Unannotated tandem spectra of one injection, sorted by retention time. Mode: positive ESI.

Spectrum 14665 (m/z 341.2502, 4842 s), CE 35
**large, > 10 %** 323.2883
**small, ≤ 10 %** 120.8618, 189.1197, 305.1525

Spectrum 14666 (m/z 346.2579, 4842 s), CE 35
**large, > 10 %** 110.8545, 113.0792, 127.0826, 149.1587, 151.1458, 167.1566, 185.0805, 193.0110, 199.1634, 211.1371, 215.0771, 241.2850, 251.2924, 253.2281, 275.1464, 293.3040, 310.1772, 311.0849, 327.9931, 328.8611
**small, ≤ 10 %** 107.0871, 119.1110, 144.9426, 163.1111, 177.0132, 179.0983, 191.1262, 206.2620, 208.9487, 219.0132, 222.9257, 235.1465, 250.2627, 255.2111, 300.0453, 326.7113

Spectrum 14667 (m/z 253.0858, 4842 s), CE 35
**large, > 10 %** 97.0527, 151.0338, 207.0772, 217.1597, 225.0927, 231.8325, 235.1036, 238.2056
**small, ≤ 10 %** 104.9644, 129.0204, 133.0030, 175.0544, 179.1051, 180.9241, 183.1113, 189.1683, 195.0915, 197.0458, 208.9848, 211.0174, 238.9222

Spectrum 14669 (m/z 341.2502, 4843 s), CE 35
**large, > 10 %** 325.3332
**small, ≤ 10 %** 307.2077

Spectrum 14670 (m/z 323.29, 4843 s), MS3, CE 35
**large, > 10 %** 109.2605, 128.8159, 135.1224, 168.9940, 171.0897, 181.0984, 182.9507, 245.2066, 247.2611, 267.0352, 281.5408, 287.5044, 305.3015
**small, ≤ 10 %** 79.1757, 107.1244, 120.8967, 130.6077, 133.1438, 142.8886, 145.0967, 151.2171, 157.1485, 167.2417, 174.8505, 176.8154, 205.2594, 220.9250, 223.3152, 227.2402, 239.4038, 253.2442, 263.1283, 269.1930, 279.1952, 295.2375, 303.2781

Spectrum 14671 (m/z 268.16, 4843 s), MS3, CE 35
**large, > 10 %** 212.1301
**small, ≤ 10 %** 252.2906

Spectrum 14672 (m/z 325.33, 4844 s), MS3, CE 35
**large, > 10 %** 151.1900, 169.3024, 185.2709, 247.1621, 307.3204
**small, ≤ 10 %** 100.9257, 120.8266, 130.8949, 137.1923, 158.9086, 165.1122, 171.0669, 183.0319, 211.1927, 213.1307, 249.2135, 283.2885

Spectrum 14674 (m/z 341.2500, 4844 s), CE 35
**large, > 10 %** 323.2302
**small, ≤ 10 %** 197.1646, 247.2333, 305.1012

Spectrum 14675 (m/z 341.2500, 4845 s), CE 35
**large, > 10 %** 325.3079
**small, ≤ 10 %** 307.1474

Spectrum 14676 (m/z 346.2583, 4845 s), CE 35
**large, > 10 %** 151.0774, 171.0170, 213.0228, 235.2806, 256.7432, 275.1136, 302.0652, 311.2262, 316.2621, 328.1576, 329.0869
**small, ≤ 10 %** 199.0157

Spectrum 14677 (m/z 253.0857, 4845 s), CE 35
**large, > 10 %** 121.0804, 125.0468, 128.8421, 151.0193, 217.2073, 225.1011, 235.1463
**small, ≤ 10 %** 91.0482, 109.1214, 133.0386, 137.8708, 152.1616, 159.0518, 161.1846, 174.8108, 180.0638, 184.9371, 188.9635, 197.0889, 199.0523, 207.0742, 207.9539, 238.0420, 239.0334

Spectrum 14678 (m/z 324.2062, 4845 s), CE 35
**large, > 10 %** 268.1554
**small, ≤ 10 %** 212.1315

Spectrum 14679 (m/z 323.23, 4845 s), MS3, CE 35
**large, > 10 %** 95.0343, 101.1700, 118.8608, 148.9145, 156.8959, 181.0695, 183.0268, 187.1839, 194.9400, 197.0508, 209.0901, 225.0292, 245.2839, 247.2599, 267.4127, 277.4208, 287.4077, 305.3297
**small, ≤ 10 %** 106.9981, 130.9373, 137.1227, 140.8750, 162.7905, 169.1758, 171.2566, 184.8976, 189.2083, 213.3970, 221.2255, 239.4229, 249.0913, 253.0856, 255.4713, 285.5628, 307.3872

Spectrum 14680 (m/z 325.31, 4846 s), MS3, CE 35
**large, > 10 %** 185.1361, 247.2955, 307.2047
**small, ≤ 10 %** 109.1884, 123.0504, 135.0491, 145.0462, 147.0307, 151.0237, 154.8984, 159.1453, 162.9600, 168.9933, 170.9925, 183.0687, 193.1880, 197.1664, 213.1050, 289.3101, 296.9257, 305.5883

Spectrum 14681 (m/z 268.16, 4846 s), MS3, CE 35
**large, > 10 %** 212.1491
**small, ≤ 10 %** 252.2515

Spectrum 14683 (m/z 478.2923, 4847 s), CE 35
**large, > 10 %** 337.3426, 460.2230
**small, ≤ 10 %** 417.1769

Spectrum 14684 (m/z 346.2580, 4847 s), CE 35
**large, > 10 %** 121.0093, 149.0578, 165.1290, 167.0755, 192.9866, 197.1099, 205.1041, 210.9937, 225.0659, 243.0067, 252.9514, 263.2606, 275.0392, 305.1743, 310.2045, 310.9548, 328.1057, 329.2018
**small, ≤ 10 %** 132.9634, 173.0684, 175.1112, 179.1285, 181.9992, 195.2372, 199.0895, 201.2383, 235.0752, 241.3035, 287.0651, 297.1766, 322.8599

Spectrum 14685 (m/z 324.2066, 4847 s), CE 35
**large, > 10 %** 268.2203
**small, ≤ 10 %** 212.1854

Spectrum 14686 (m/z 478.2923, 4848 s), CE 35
**large, > 10 %** 338.3217, 461.3719, 462.3387, 463.1950
**small, ≤ 10 %** 264.8069, 337.2740, 418.3842, 419.1471, 423.4095, 444.5009, 449.7497, 456.9421, 460.1941

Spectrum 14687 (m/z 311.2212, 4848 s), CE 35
**large, > 10 %** 275.2273, 293.2526
**small, ≤ 10 %** 94.9667, 149.1183, 155.0141, 166.1574, 177.1533, 223.0314, 225.1516, 251.2290, 253.2385, 255.2747, 269.1973

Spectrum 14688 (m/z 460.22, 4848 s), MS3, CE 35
**large, > 10 %** 263.2925, 289.2712, 306.4249, 417.1940
**small, ≤ 10 %** 140.8632, 154.9851, 175.3018, 205.2421, 207.0746, 245.2866, 319.1525, 335.0350, 337.4251, 442.1405, 443.3651

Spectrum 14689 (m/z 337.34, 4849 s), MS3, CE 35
**large, > 10 %** 104.9967, 109.1044, 118.8694, 120.9940, 123.1716, 125.0934, 130.8201, 133.0518, 134.9858, 139.1363, 143.0124, 147.1527, 149.0385, 151.2396, 161.2329, 163.2334, 175.1313, 177.1569, 181.1416, 185.1896, 188.8966, 193.2547, 199.2952, 213.3049, 233.1258, 235.3382, 245.2959, 258.8801, 263.1946, 300.9133, 319.1634
**small, ≤ 10 %** 99.0214, 106.8603, 203.3858, 219.2809, 307.1012

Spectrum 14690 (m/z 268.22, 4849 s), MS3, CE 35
**large, > 10 %** 212.0732
**small, ≤ 10 %** 252.2187

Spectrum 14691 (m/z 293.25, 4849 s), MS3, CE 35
**large, > 10 %** 123.3213, 181.0551, 197.2282, 209.2957, 232.9920, 235.2609, 257.2065, 265.0285, 275.1654
**small, ≤ 10 %** 115.1086, 129.1084, 132.7714, 140.9608, 150.8673, 151.6030, 153.0069, 160.9697, 163.1106, 167.1551, 174.9565, 183.1566, 185.2664, 207.3381, 211.1611, 215.2338, 216.9318, 219.2995, 221.3527, 229.3460, 233.5999, 239.1302, 244.8905, 249.3260, 250.9820

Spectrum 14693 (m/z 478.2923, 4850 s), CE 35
**large, > 10 %** 337.3813, 460.2331
**small, ≤ 10 %** 263.1277, 417.2769

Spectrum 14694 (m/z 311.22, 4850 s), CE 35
**large, > 10 %** 253.2234, 275.2788, 293.1840
**small, ≤ 10 %** 166.9943, 171.1083, 197.1545, 239.1106, 241.0915

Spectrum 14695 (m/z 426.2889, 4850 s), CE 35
**large, > 10 %** 166.0290, 243.8176, 270.0450, 300.2308, 331.2819, 366.3519, 389.9999, 390.7797, 407.8570, 408.9439
**small, ≤ 10 %** 174.9217, 205.7966, 319.2152, 367.3774, 380.3250, 411.2574

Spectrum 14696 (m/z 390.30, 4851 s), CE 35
**large, > 10 %** 341.3146, 359.0389
**small, ≤ 10 %** 183.0750, 296.1974, 321.0358, 344.3858, 354.2896, 355.0721, 372.8903, 381.2873

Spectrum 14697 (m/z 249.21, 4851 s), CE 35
**large, > 10 %** 114.8927, 172.9581, 231.0440
**small, ≤ 10 %** 165.0051, 193.2051, 203.2212

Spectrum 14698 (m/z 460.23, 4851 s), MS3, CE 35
**large, > 10 %** 155.0906, 188.9452, 219.1344, 245.3563, 263.1841, 289.4785, 306.4120, 417.1837, 442.2140
**small, ≤ 10 %** 139.1491, 217.3950, 221.1529, 277.1673, 334.3687, 337.1705, 442.9680

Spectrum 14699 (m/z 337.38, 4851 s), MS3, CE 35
**large, > 10 %** 84.2769, 104.8392, 109.0333, 117.0632, 123.0511, 125.0063, 130.8981, 133.1011, 135.1416, 145.2209, 148.9670, 150.9397, 155.1025, 163.1228, 175.2335, 177.1048, 179.2783, 201.2039, 205.2584, 213.5038, 245.0220, 259.1147, 263.4057, 301.3930, 319.4503
**small, ≤ 10 %** 139.1084

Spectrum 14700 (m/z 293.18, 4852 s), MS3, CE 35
**large, > 10 %** 94.8491, 110.7825, 147.0408, 151.1705, 163.0172, 221.2780, 235.2453, 251.1487, 264.7945, 275.1837

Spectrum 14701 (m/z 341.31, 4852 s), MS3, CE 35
**large, > 10 %** 323.2666
**small, ≤ 10 %** 188.8968, 247.3011

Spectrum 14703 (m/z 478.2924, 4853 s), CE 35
**large, > 10 %** 337.2585, 460.2035
**small, ≤ 10 %** 263.2878, 417.2703

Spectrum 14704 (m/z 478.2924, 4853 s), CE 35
**large, > 10 %** 338.2851, 461.2307
**small, ≤ 10 %** 337.1847, 390.6689, 418.2309, 435.1613, 435.9489, 460.2349

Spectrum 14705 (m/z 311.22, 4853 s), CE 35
**large, > 10 %** 293.2319
**small, ≤ 10 %** 95.1160, 125.0322, 182.8745, 196.9769, 209.0845, 225.0984, 243.1509, 251.1669, 265.1259

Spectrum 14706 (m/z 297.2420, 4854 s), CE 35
**large, > 10 %** 279.1324
**small, ≤ 10 %** 109.0704, 139.0880, 197.0532, 233.0416, 261.2824

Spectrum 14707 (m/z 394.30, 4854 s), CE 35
**large, > 10 %** 149.0986, 186.1864, 206.9351, 210.9125, 215.0712, 226.8305, 251.2802, 334.1837, 336.1902, 338.3156, 351.8715, 358.3752, 371.1849, 375.9738, 377.2391
**small, ≤ 10 %** 135.1106, 173.1482, 229.2221, 269.2955, 308.0386, 323.3449, 353.4379

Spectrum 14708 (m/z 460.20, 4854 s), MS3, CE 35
**large, > 10 %** 154.8557, 245.1879, 263.1833, 306.3434, 348.3481, 416.9906
**small, ≤ 10 %** 161.0865, 203.1066, 289.3962, 328.4291, 337.3306, 346.9639, 362.5895, 419.0637, 442.3250, 444.7991

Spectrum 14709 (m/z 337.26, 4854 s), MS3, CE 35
**large, > 10 %** 111.3532, 121.1434, 122.8630, 131.0373, 133.0202, 136.9894, 145.2330, 146.7597, 149.0815, 161.0245, 163.1155, 177.1771, 181.2872, 199.0474, 203.1912, 207.1467, 209.3732, 245.3371, 249.5563, 263.3840, 283.3969, 301.6032, 319.4316
**small, ≤ 10 %** 103.1667, 108.8967, 119.0692, 125.1151, 135.0223, 179.2233, 183.1337, 201.3934, 215.3152, 227.2719, 261.2170, 277.1096, 307.3334

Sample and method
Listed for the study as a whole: food metagenome, blank sample
Acquired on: LTQ-FT (Thermo Fisher Scientific)
This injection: organism: food metagenome; food: Liquid milk
Title: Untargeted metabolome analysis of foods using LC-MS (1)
